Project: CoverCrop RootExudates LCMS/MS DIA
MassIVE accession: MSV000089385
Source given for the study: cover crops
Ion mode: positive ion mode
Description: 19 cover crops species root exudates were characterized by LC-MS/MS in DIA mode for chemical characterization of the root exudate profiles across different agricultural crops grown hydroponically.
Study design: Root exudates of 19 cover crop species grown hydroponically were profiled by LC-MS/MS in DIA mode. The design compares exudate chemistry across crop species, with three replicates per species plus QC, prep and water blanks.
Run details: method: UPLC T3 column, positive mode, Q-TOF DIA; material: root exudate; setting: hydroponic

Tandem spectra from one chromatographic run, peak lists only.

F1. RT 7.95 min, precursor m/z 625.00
- Dominant (70-100%): 409.1832
- Major (30-70%): 563.3760
- Minor (10-30%): 160.0759 203.1068 242.1544 410.1866
- Trace (0-10%): 175.1132 200.1070 201.0466 235.1333 236.1423 263.1289 268.2063 279.0936 300.2682 302.2837 312.2685 314.2837 489.3034 564.3788 569.1976 609.1588

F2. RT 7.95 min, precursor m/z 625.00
- Dominant (70-100%): 409.1834
- Major (30-70%): 563.3764
- Minor (10-30%): 160.0763 203.1066 242.1543 410.1866 564.3792
- Trace (0-10%): 119.0861 175.1135 200.1074 201.0467 236.1433 263.1288 268.2063 279.0936 300.2693 302.2849 312.2683 314.2844 411.1935 489.3028 569.2001

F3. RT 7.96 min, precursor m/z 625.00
- Dominant (70-100%): 409.1831
- Major (30-70%): 563.3760
- Minor (10-30%): 160.0761 203.1072 242.1542 410.1863 411.1975 489.3030 564.3788
- Trace (0-10%): 175.1134 201.0466 207.0656 263.1285 268.2064 279.0938 300.2689 312.2688 314.2842 335.2182 401.1725 569.1998 601.1317

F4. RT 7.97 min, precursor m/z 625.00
- Dominant (70-100%): 409.1833 411.1989 563.3762
- Major (30-70%): 601.1315
- Minor (10-30%): 149.0238 160.0761 201.0470 207.0656 229.0477 268.2064 279.0937 300.2682 312.2691 314.2846 335.2188 401.1724 410.1869 412.2016 489.3044 564.3797 602.1346
- Trace (0-10%): 242.1539

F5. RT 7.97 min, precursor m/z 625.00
- Dominant (70-100%): 411.1989
- Major (30-70%): 563.3760
- Minor (10-30%): 160.0761 207.0656 409.1834 412.2024 489.3038 564.3790 601.1319
- Trace (0-10%): 149.0237 177.1271 205.1227 229.0475 265.1446 268.2060 300.2684 312.2685 314.2843 335.2193 401.1713 413.1238 602.1351

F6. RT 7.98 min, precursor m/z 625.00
- Dominant (70-100%): 411.1994
- Minor (10-30%): 207.0657 412.2025 563.3755 601.1313
- Trace (0-10%): 149.0238 160.0759 177.1273 205.1228 229.0472 265.1442 268.2060 300.2689 314.2846 335.2193 409.1840 411.4044 413.1241 413.2047 489.3039 564.3791 602.1348

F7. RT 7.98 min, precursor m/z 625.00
- Dominant (70-100%): 411.1989
- Minor (10-30%): 207.0659 412.2023 563.3758 601.1314
- Trace (0-10%): 119.0858 149.0236 160.0760 177.1273 205.1228 229.0476 237.1485 265.1442 300.2693 314.2839 409.1834 413.1219 413.2033 437.1934 489.3035 564.3791 602.1351

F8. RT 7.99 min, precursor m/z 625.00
- Dominant (70-100%): 411.1987
- Minor (10-30%): 207.0658 412.2012 437.1939 563.3763 601.1320
- Trace (0-10%): 119.0861 149.0238 160.0763 177.1273 205.1229 229.0477 265.1444 314.2849 409.1838 413.1232 413.2095 438.1979 489.3039 564.3796 602.1353 617.1000

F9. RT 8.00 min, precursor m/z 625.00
- Dominant (70-100%): 411.1990
- Major (30-70%): 437.1931 601.1308
- Minor (10-30%): 119.0859 149.0236 207.0657 412.2022 438.1966 563.3757 602.1347
- Trace (0-10%): 160.0759 177.1270 205.1227 229.0473 265.1441 268.2065 314.2845 409.1834 411.4040 413.1236 489.3032 564.3785

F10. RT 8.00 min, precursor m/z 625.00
- Dominant (70-100%): 411.1989 437.1935
- Major (30-70%): 119.0858 601.1313
- Minor (10-30%): 149.0235 160.0761 207.0654 409.1833 412.2025 438.1970 563.3767 602.1346
- Trace (0-10%): 177.1268 205.1225 229.0475 265.1443 268.2065 314.2838 413.1234 453.1672 489.3035 564.3783

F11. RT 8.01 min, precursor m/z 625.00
- Dominant (70-100%): 411.1986 437.1931
- Major (30-70%): 119.0858
- Minor (10-30%): 207.0656 409.1832 412.2019 438.1970 563.3765 601.1307
- Trace (0-10%): 149.0235 160.0758 177.1273 205.1222 229.0475 265.1438 268.2061 314.2844 410.1864 439.2059 453.1667 489.3021 602.1345

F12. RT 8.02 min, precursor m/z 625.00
- Dominant (70-100%): 411.1986 437.1931
- Minor (10-30%): 119.0857 409.1828 412.2019 438.1966 563.3759 601.1307
- Trace (0-10%): 149.0236 160.0759 177.1268 205.1227 207.0655 265.1441 268.2060 300.2683 314.2842 335.2185 410.1866 453.1671 489.3031 602.1342

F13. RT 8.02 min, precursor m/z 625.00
- Dominant (70-100%): 411.1992
- Major (30-70%): 437.1936
- Minor (10-30%): 119.0858 409.1834 412.2027 438.1971
- Trace (0-10%): 160.0762 177.1274 201.0468 205.1225 207.0659 265.1448 268.2062 279.0946 300.2689 314.2846 335.2194 410.1874 411.4044 413.2048 563.3759 601.1304

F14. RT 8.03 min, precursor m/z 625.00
- Dominant (70-100%): 411.1993
- Minor (10-30%): 409.1836 412.2024 437.1935
- Trace (0-10%): 119.0858 160.0761 177.1273 205.1227 236.1430 237.1483 265.1447 268.2062 300.2690 312.2684 314.2841 335.2195 410.1869 411.4042 413.2047 438.1970 563.3755 607.3988

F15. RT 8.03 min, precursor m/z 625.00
- Dominant (70-100%): 411.1998
- Minor (10-30%): 205.1227 412.2039
- Trace (0-10%): 119.0856 121.1011 159.1162 160.0757 177.1275 201.0464 236.1426 237.1480 265.1442 268.2064 279.0942 300.2691 314.2843 409.1833 413.1972 437.1940 563.3757

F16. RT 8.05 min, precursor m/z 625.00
- Dominant (70-100%): 411.1991
- Minor (10-30%): 205.1226 412.2018
- Trace (0-10%): 119.0857 160.0759 177.1274 201.0463 236.1426 237.1478 257.1074 265.1441 268.2059 279.0938 300.2689 314.2843 316.2992 335.2198 337.2344 411.4037 413.2050 437.1938 437.2496

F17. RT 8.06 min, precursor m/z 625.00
- Dominant (70-100%): 411.1991
- Minor (10-30%): 160.0759 412.2024
- Trace (0-10%): 119.0856 173.0788 177.1272 201.0470 205.1229 236.1431 237.1477 257.1069 265.1443 268.2055 279.0943 300.2690 314.2840 335.2189 337.2343 411.4044 413.2046 437.1931 437.2506

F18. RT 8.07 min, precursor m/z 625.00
- Dominant (70-100%): 411.1989
- Minor (10-30%): 160.0762 236.1435 268.2636 412.2021
- Trace (0-10%): 173.0791 177.1273 201.0474 205.1225 221.1203 250.1591 257.1073 265.1441 268.2057 279.0938 300.2689 312.2688 314.2840 335.2193 337.2343 437.1925 437.2502

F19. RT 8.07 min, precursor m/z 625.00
- Dominant (70-100%): 411.1988
- Minor (10-30%): 160.0757 268.2637 412.2022
- Trace (0-10%): 173.0794 177.1274 201.0468 205.1220 236.1431 250.1592 257.1078 265.1440 268.2059 269.2664 279.0937 300.2687 312.2680 314.2838 337.2343 409.2181 413.2044 437.2498

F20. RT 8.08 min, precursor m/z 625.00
- Dominant (70-100%): 411.1992
- Minor (10-30%): 268.2640 412.2023
- Trace (0-10%): 160.0760 177.1272 201.0470 205.1226 236.1436 237.1483 250.1587 265.1442 268.2062 269.2669 279.0936 300.2685 302.2841 312.2692 314.2842 409.2188 411.4041 413.2047 437.2507

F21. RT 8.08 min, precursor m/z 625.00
- Dominant (70-100%): 411.1985
- Minor (10-30%): 268.2640 412.2043
- Trace (0-10%): 121.1016 159.1167 160.0759 177.1276 201.0468 205.1228 237.1487 250.1596 257.1069 265.1441 269.2669 279.0945 302.2847 314.2844 409.2176 413.2021

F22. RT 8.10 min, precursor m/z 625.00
- Dominant (70-100%): 411.1992
- Minor (10-30%): 412.2025
- Trace (0-10%): 160.0760 177.1272 201.0477 205.1226 250.1588 256.1004 257.1073 265.1442 268.2639 279.0938 300.2686 302.2843 312.2690 314.2842 326.2844 393.1845 409.1843 411.4043 413.2051 423.1992

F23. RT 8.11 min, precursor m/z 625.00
- Dominant (70-100%): 411.1987
- Minor (10-30%): 160.0760 412.2019
- Trace (0-10%): 84.9602 177.1272 191.1064 201.0472 205.1229 256.1013 257.1066 265.1445 268.2057 279.0937 300.2685 302.2840 312.2692 314.2838 326.2838 387.1575 393.1795 409.1833 423.1980

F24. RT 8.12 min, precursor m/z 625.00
- Dominant (70-100%): 411.1986
- Minor (10-30%): 160.0760 314.2839 409.1837 412.2025
- Trace (0-10%): 84.9601 191.1067 201.0470 250.1591 255.2319 256.1000 257.1075 265.1470 268.2068 270.2220 279.0938 300.2697 302.2839 312.2683 326.2839 387.1577 393.1766

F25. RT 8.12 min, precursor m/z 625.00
- Dominant (70-100%): 411.1987
- Major (30-70%): 160.0759
- Minor (10-30%): 201.0470 255.2316 257.1066 279.0935 282.2218 300.2695 302.2836 312.2682 314.2841 326.2838 387.1592 409.1834 412.2022 425.2508
- Trace (0-10%): 84.9599 130.0655 250.1592 256.1009 268.2048 561.3597

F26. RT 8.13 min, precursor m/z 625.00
- Dominant (70-100%): 411.1988
- Major (30-70%): 160.0758 314.2843 409.1840 425.2507
- Minor (10-30%): 130.0656 201.0470 242.1542 255.2316 256.0998 257.1069 279.0938 282.2211 300.2686 302.2843 312.2685 326.2839 351.2145 387.1592 401.1731 412.2017 529.1842

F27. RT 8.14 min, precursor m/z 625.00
- Dominant (70-100%): 411.1987
- Major (30-70%): 160.0760 314.2843 409.1834 425.2505
- Minor (10-30%): 130.0652 201.0470 242.1545 255.2314 256.0996 257.1068 265.1067 268.2058 279.0931 282.2216 300.2682 302.2842 312.2692 326.2847 351.2137 401.1718 412.2024

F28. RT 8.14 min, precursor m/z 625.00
- Dominant (70-100%): 411.1990
- Major (30-70%): 160.0759 425.2505
- Minor (10-30%): 201.0469 242.1547 257.1068 279.0937 302.2849 314.2846 326.2841 351.2136 401.1723 409.1841 412.2019
- Trace (0-10%): 130.0651 256.0989 270.2216 282.2220 300.2686 312.2683 426.2534 561.3589

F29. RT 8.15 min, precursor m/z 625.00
- Dominant (70-100%): 411.1987
- Minor (10-30%): 160.0759 257.1070 314.2846 401.1720 409.1838 412.2023 425.2502
- Trace (0-10%): 130.0654 177.1262 201.0468 205.1225 242.1544 256.0989 265.1456 270.2219 279.0941 302.2836 326.2842 351.2140 426.2548 561.3576

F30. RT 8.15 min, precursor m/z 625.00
- Dominant (70-100%): 411.1986
- Minor (10-30%): 160.0757 314.2843 409.1831 412.2025 425.2507
- Trace (0-10%): 177.1272 201.0467 205.1227 236.1431 256.0993 257.1077 265.1450 268.2061 270.2219 279.0939 282.2213 300.2683 302.2842 326.2834 351.2138 401.1722

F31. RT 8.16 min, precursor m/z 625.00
- Dominant (70-100%): 411.1986
- Minor (10-30%): 160.0761 314.2841 409.1840 412.2023
- Trace (0-10%): 84.9600 201.0469 205.1227 236.1438 256.0995 257.1072 265.1448 268.2054 270.2229 279.0938 282.2214 302.2841 312.2689 326.2839 335.2188 425.2506 472.1272

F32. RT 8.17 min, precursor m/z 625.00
- Dominant (70-100%): 411.1989
- Minor (10-30%): 160.0759 257.1073 314.2839 409.1833 412.2020
- Trace (0-10%): 84.9602 201.0474 221.1193 236.1435 256.0995 268.2058 270.2221 279.0940 282.2211 300.2690 302.2845 312.2687 316.2995 326.2845 335.2184 472.1270

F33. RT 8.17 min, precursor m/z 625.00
- Dominant (70-100%): 411.1989
- Minor (10-30%): 160.0760 236.1435 256.0996 257.1070 314.2842 412.2019
- Trace (0-10%): 84.9601 191.1069 201.0467 221.1195 258.1118 268.2055 279.0940 282.2216 300.2687 302.2838 312.2690 316.2997 326.2841 335.2192 409.1824

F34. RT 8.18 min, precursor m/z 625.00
- Dominant (70-100%): 411.1984
- Major (30-70%): 257.1069
- Minor (10-30%): 160.0757 201.0468 236.1431 256.0996 279.0939 314.2844 412.2015 437.2151
- Trace (0-10%): 84.9599 221.1192 258.1098 268.2052 282.2216 300.2683 302.2834 312.2688 316.3003 326.2841 335.2183 409.1831

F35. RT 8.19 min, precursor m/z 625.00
- Dominant (70-100%): 411.1986
- Major (30-70%): 160.0759 256.0989 257.1068 437.2144
- Minor (10-30%): 201.0470 236.1441 255.0921 258.1107 279.0942 302.2845 314.2845 326.2843 395.2393 401.1723 409.1834 412.2025
- Trace (0-10%): 84.9598 282.2212 312.2687 316.3004 423.2000

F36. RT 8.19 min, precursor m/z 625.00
- Dominant (70-100%): 411.1986
- Major (30-70%): 160.0757 256.0993 257.1071 395.2403 401.1718 437.2141
- Minor (10-30%): 91.0546 201.0469 225.1134 242.0992 255.0921 258.1112 279.0941 282.2214 302.2841 314.2845 326.2841 402.1737 409.1845 412.2021 438.2184

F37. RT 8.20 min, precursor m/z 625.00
- Dominant (70-100%): 395.2399 401.1716 411.1986
- Major (30-70%): 160.0757 256.0994 257.1067 304.2997 437.2144
- Minor (10-30%): 91.0548 201.0471 212.2372 243.0935 258.1107 279.0942 282.2223 302.2836 314.2840 326.2847 396.2433 402.1742 409.1830 412.2012

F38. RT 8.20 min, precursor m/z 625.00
- Dominant (70-100%): 395.2401 401.1719 411.1991
- Major (30-70%): 91.0544 160.0760 256.0994 257.1073 304.3002 314.2844 437.2144
- Minor (10-30%): 84.9599 130.0657 201.0472 212.2374 279.0936 282.2214 326.2846 328.2994 396.2433 402.1755 409.1830 412.2022

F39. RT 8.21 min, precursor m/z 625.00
- Dominant (70-100%): 395.2402 401.1721 411.1991
- Major (30-70%): 91.0544 160.0760 212.2378 256.0996 257.1072 304.3003 314.2840
- Minor (10-30%): 130.0655 201.0470 279.0935 282.2225 302.2839 326.2845 328.2990 375.2500 396.2430 402.1752 412.2029 437.2137

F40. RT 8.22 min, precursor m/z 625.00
- Dominant (70-100%): 401.1718 411.1990
- Major (30-70%): 160.0758 257.1072 304.3003 375.2505 395.2401
- Minor (10-30%): 91.0547 130.0659 201.0472 212.2379 256.0996 279.0936 282.2216 289.2538 314.2839 317.2474 326.2843 328.3000 402.1748 412.2024 615.3124

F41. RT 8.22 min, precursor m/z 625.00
- Dominant (70-100%): 375.2505 411.1989
- Major (30-70%): 160.0760 257.1066 317.2478 401.1714
- Minor (10-30%): 91.0544 130.0657 201.0469 256.0999 279.0943 282.2217 289.2534 304.3004 314.2844 326.2845 328.2993 376.2535 395.2397 412.2020 437.1960 615.3137

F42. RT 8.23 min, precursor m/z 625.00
- Dominant (70-100%): 375.2504 411.1987
- Major (30-70%): 160.0759 317.2479 401.1714
- Minor (10-30%): 91.0548 119.0857 130.0650 201.0467 256.0999 257.1071 279.0942 282.2214 289.2532 314.2846 326.2842 373.2020 376.2544 379.2103 412.2018 437.1942 615.3130

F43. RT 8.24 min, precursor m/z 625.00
- Dominant (70-100%): 375.2500 411.1986
- Major (30-70%): 160.0760
- Minor (10-30%): 119.0858 201.0471 256.0996 257.1070 279.0934 282.2219 289.2527 314.2844 317.2474 337.1051 373.2001 376.2537 379.2094 401.1703 412.2018 437.1945 441.2254
- Trace (0-10%): 84.9602 326.2832

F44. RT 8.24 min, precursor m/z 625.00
- Dominant (70-100%): 411.1988
- Major (30-70%): 160.0756 337.1049 375.2503 379.2090
- Minor (10-30%): 201.0468 256.0997 257.1060 279.0927 282.2212 289.2533 290.2828 314.2838 317.2471 326.2840 339.1794 373.1987 380.2124 401.1710 412.2019 441.2245 615.3129

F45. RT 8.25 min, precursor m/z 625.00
- Dominant (70-100%): 337.1047 379.2087 411.1986
- Major (30-70%): 160.0758
- Minor (10-30%): 105.0336 201.0469 256.0996 257.1073 279.0931 282.2211 290.2839 314.2844 326.2842 338.1080 339.1789 373.1991 375.2498 380.2124 401.1723 412.2025 441.2240 615.3129

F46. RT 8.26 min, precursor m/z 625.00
- Dominant (70-100%): 337.1052 411.1992
- Major (30-70%): 160.0757 379.2096
- Minor (10-30%): 77.0389 105.0338 201.0468 256.0998 257.1070 279.0935 282.2225 290.2846 314.2839 326.2843 328.2998 338.1082 380.2124 401.1718 412.2023 615.3147
- Trace (0-10%): 302.2845 339.1785

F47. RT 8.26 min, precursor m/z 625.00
- Dominant (70-100%): 337.1047 411.1991
- Major (30-70%): 160.0761 379.2092
- Minor (10-30%): 77.0388 105.0338 201.0465 257.1073 279.0928 314.2842 326.2840 328.3002 338.1086 401.1726 412.2019 615.3141
- Trace (0-10%): 84.9604 256.0991 282.2224 300.2690 302.2847 429.2835

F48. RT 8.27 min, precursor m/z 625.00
- Dominant (70-100%): 337.1051 411.1991
- Major (30-70%): 160.0761 401.1723
- Minor (10-30%): 77.0389 84.9602 105.0340 201.0468 256.0995 257.1070 279.0937 282.2217 302.2843 314.2847 316.2993 326.2845 328.3003 338.1078 379.2094 412.2029
- Trace (0-10%): 335.2203 615.3128

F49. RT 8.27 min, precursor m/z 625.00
- Dominant (70-100%): 411.1993
- Major (30-70%): 160.0760 337.1053 401.1726
- Minor (10-30%): 84.9601 201.0468 256.0997 257.1073 268.2061 279.0933 280.2068 282.2232 302.2852 314.2840 316.2994 326.2845 328.2999 338.1090 379.2094 402.1759 412.2020 429.2821

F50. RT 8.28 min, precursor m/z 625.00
- Dominant (70-100%): 401.1726 411.1991
- Major (30-70%): 160.0760 337.1049
- Minor (10-30%): 84.9602 201.0466 256.0995 257.1078 279.0930 280.2060 282.2226 300.2695 302.2838 314.2846 316.2997 326.2842 328.2997 335.2187 337.2347 402.1760 412.2032 429.2821

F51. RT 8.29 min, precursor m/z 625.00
- Dominant (70-100%): 401.1731
- Major (30-70%): 160.0762 411.2001
- Minor (10-30%): 84.9601 201.0471 257.1070 279.0938 280.2065 282.2224 302.2846 312.2693 314.2845 316.3011 326.2840 328.3000 335.2186 337.1057 337.2357 339.1805 402.1759 429.2833 573.3043

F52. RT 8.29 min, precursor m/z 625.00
- Dominant (70-100%): 160.0759 401.1722
- Major (30-70%): 201.0470 279.0937 314.2842 326.2839 328.2995 411.1988 485.2512 573.3027
- Minor (10-30%): 84.9601 256.1005 257.1065 266.1901 280.2059 282.2224 316.2994 335.2184 337.2349 339.1784 402.1753 497.2351

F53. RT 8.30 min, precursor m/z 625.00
- Dominant (70-100%): 160.0762 423.2347
- Major (30-70%): 201.0474 257.1067 279.0938 314.2846 326.2846 328.2997 401.1725 411.1985 485.2509 497.2353 573.3030
- Minor (10-30%): 84.9602 130.0655 256.1002 266.1905 280.2061 282.2216 302.2844 316.2996 335.2187

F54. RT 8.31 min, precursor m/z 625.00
- Dominant (70-100%): 423.2345
- Major (30-70%): 160.0758 411.1989 485.2507
- Minor (10-30%): 84.9601 130.0654 201.0473 210.0866 225.1121 256.1010 256.2070 257.1073 266.1908 279.0941 282.2222 314.2846 326.2843 328.2996 401.1732 424.2384 497.2366 573.3027

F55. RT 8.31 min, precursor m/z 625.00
- Dominant (70-100%): 423.2351
- Minor (10-30%): 160.0760 225.1128 279.0943 314.2847 326.2843 328.2995 411.1991 424.2389 485.2512 497.2363
- Trace (0-10%): 84.9602 130.0660 201.0474 210.0861 257.1069 266.1912 282.2212 315.1570 316.2995 335.2192 573.3036

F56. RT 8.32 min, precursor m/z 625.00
- Dominant (70-100%): 423.2350
- Minor (10-30%): 160.0759 225.1127 411.1985 424.2386 485.2509 497.2356
- Trace (0-10%): 130.0655 201.0473 210.0868 236.1433 257.1065 266.1909 279.0943 282.2219 314.2841 315.1564 316.3004 317.1723 326.2841 328.2993 335.2186

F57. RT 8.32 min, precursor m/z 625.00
- Dominant (70-100%): 423.2351
- Minor (10-30%): 160.0761 225.1132 314.2848 326.2844 411.1994 424.2389 497.2359
- Trace (0-10%): 84.9602 130.0652 201.0475 210.0872 257.1067 279.0938 282.2217 315.1576 316.3002 317.1729 328.3004 335.2188 437.2510 485.2515

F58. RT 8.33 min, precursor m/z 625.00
- Dominant (70-100%): 423.2350
- Major (30-70%): 160.0759
- Minor (10-30%): 201.0468 225.1124 279.0938 314.2837 326.2843 328.3004 411.1995 424.2385 437.2503 497.2365 617.3282
- Trace (0-10%): 84.9601 210.0857 257.1067 268.2065 282.2214 316.2992 335.2197 393.2597 553.1819

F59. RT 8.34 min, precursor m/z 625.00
- Dominant (70-100%): 160.0763 423.2353
- Major (30-70%): 314.2853 497.2363 617.3294
- Minor (10-30%): 84.9602 201.0468 210.0870 257.1066 279.0945 282.2225 290.2853 316.2996 326.2846 328.2998 381.2611 393.2611 411.1996 419.1499 424.2387 437.2515 553.1823

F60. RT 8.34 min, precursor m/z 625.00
- Dominant (70-100%): 160.0758 617.3293
- Major (30-70%): 201.0474 210.0859 279.0933 290.2846 314.2842 326.2840 328.2999 413.3485 423.2352 497.2348
- Minor (10-30%): 84.9599 257.1067 280.2064 282.2217 393.2612 411.1992 419.1487 437.2517 529.2755 618.3325
